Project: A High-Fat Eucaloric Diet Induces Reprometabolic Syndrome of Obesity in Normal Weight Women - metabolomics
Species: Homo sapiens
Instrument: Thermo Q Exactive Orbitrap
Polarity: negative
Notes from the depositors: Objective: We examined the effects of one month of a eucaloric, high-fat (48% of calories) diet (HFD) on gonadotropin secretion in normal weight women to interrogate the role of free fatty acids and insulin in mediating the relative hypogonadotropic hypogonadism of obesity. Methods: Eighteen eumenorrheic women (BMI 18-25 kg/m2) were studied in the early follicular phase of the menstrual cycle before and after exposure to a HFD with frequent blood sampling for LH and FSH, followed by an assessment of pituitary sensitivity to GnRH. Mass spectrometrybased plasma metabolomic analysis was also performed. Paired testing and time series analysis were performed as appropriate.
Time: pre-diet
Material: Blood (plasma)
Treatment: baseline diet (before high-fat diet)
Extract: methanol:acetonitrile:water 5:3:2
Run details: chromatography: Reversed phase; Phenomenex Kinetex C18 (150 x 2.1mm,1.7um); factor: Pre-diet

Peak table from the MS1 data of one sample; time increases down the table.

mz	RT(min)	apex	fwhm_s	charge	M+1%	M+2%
272.884	1.77	4.5e4	2	-	-	-
117.066	1.77	4.3e4	8	-	-	-
84.019	1.77	4.1e4	10	-	-	-
236.971	1.77	4.0e4	7	-	-	-
169.123	1.77	4.0e4	3	-	-	-
153.066	1.77	3.9e4	6	-	-	-
202.073	1.77	3.8e4	5	-	-	-
194.876	1.77	3.6e4	6	-	-	-
125.054	1.77	3.6e4	7	-	-	-
180.077	1.77	3.2e4	6	-	-	-
216.089	1.77	2.9e4	3	-	-	-
140.034	1.77	2.5e4	4	-	-	-
176.983	1.78	4.0e5	11	-	-	-
298.943	1.78	3.0e5	1	-	-	-
199.134	1.78	2.7e5	5	-	-	-
155.143	1.78	2.1e5	2	-	-	-
100.984	1.78	1.5e5	6	-	-	-
511.292	1.78	1.3e5	2	-	-	-
465.250	1.78	1.0e5	2	-	-	-
175.062	1.78	1.0e5	7	-	-	-
149.046	1.78	9.3e4	7	-	-	-
253.057	1.78	7.5e4	3	-	-	-
319.195	1.78	6.8e4	1	-	-	-
251.096	1.78	6.2e4	2	-	-	-
232.979	1.78	6.0e4	7	-	-	-
67.029	1.78	5.1e4	9	-	-	-
183.138	1.78	5.1e4	3	-	-	-
269.176	1.78	5.0e4	4	-	-	-
158.126	1.78	4.8e4	4	-	-	-
299.063	1.78	4.8e4	4	-	-	-
220.960	1.78	4.5e4	6	-	-	-
192.082	1.78	4.1e4	4	-	-	-
313.079	1.78	4.0e4	2	-	-	-
198.078	1.78	3.7e4	4	-	-	-
278.902	1.78	3.3e4	5	-	-	-
493.245	1.78	1.7e5	2	-	-	-
464.302	1.78	1.7e5	2	-	-	-
244.908	1.78	1.4e5	2	-	-	-
96.976	1.78	1.4e5	8	-	-	-
246.905	1.78	1.3e5	1	-	-	-
275.169	1.78	1.0e5	2	-	-	-
163.967	1.78	7.4e4	7	-	-	-
415.217	1.78	6.1e4	3	-	-	-
451.141	1.78	6.0e4	1	-	-	-
371.190	1.78	5.2e4	1	-	-	-
235.046	1.78	4.8e4	3	-	-	-
381.156	1.78	4.7e4	1	-	-	-
151.062	1.78	4.4e4	9	-	-	-
172.062	1.78	3.5e4	6	-	-	-
154.946	1.79	2.0e5	9	-	-	-
167.019	1.79	1.7e5	4	-	-	-
194.940	1.79	1.1e5	6	-	-	-
283.192	1.79	1.0e5	2	-	-	-
190.954	1.79	1.0e5	6	-	-	-
156.954	1.79	9.6e4	5	-	-	-
257.176	1.79	8.0e4	4	-	-	-
108.055	1.79	7.4e4	8	-	-	-
156.997	1.79	6.8e4	12	-	-	-
333.211	1.79	5.8e4	1	-	-	-
141.066	1.79	5.6e4	12	-	-	-
200.104	1.79	5.2e4	2	-	-	-
178.962	1.79	5.0e4	6	-	-	-
150.962	1.79	4.2e4	4	-	-	-
227.041	1.79	3.0e5	3	-	-	-
152.977	1.79	2.2e5	8	-	-	-
498.291	1.79	2.0e5	2	1	34	-
169.159	1.79	2.0e5	2	-	-	-
241.092	1.79	1.2e5	4	-	-	-
213.025	1.79	1.1e5	3	-	-	-
362.971	1.79	1.1e5	1	-	-	-
289.185	1.79	1.0e5	2	-	-	-
177.078	1.79	8.2e4	9	-	-	-
146.071	1.79	7.3e4	8	-	-	-
148.039	1.79	6.9e4	4	-	-	-
232.925	1.79	6.2e4	12	-	-	-
189.078	1.79	6.1e4	8	-	-	-
81.044	1.79	5.9e4	8	-	-	-
529.207	1.79	5.4e4	2	-	-	-
197.154	1.79	4.9e4	2	-	-	-
198.965	1.79	4.9e4	5	-	-	-
171.077	1.79	4.6e4	7	-	-	-
204.970	1.79	3.6e4	3	-	-	-
142.040	1.79	3.0e4	4	-	-	-
220.913	1.79	3.0e4	2	-	-	-
188.939	1.79	2.9e4	3	-	-	-
173.962	1.79	2.9e4	4	-	-	-
399.222	1.80	3.8e5	2	1	21	-
76.969	1.80	3.0e5	5	-	-	-
213.149	1.80	2.0e5	4	-	-	-
282.208	1.80	1.5e5	2	-	-	-
227.165	1.80	1.5e5	3	-	-	-
159.084	1.80	1.5e5	3	-	-	-
240.946	1.80	1.4e5	8	-	-	-
269.132	1.80	9.1e4	1	-	-	-
347.226	1.80	7.2e4	1	-	-	-
132.044	1.80	6.6e4	2	-	-	-
211.170	1.80	6.2e4	3	-	-	-
249.153	1.80	5.7e4	1	-	-	-
142.982	1.80	3.4e4	5	-	-	-
137.071	1.80	2.7e4	5	-	-	-
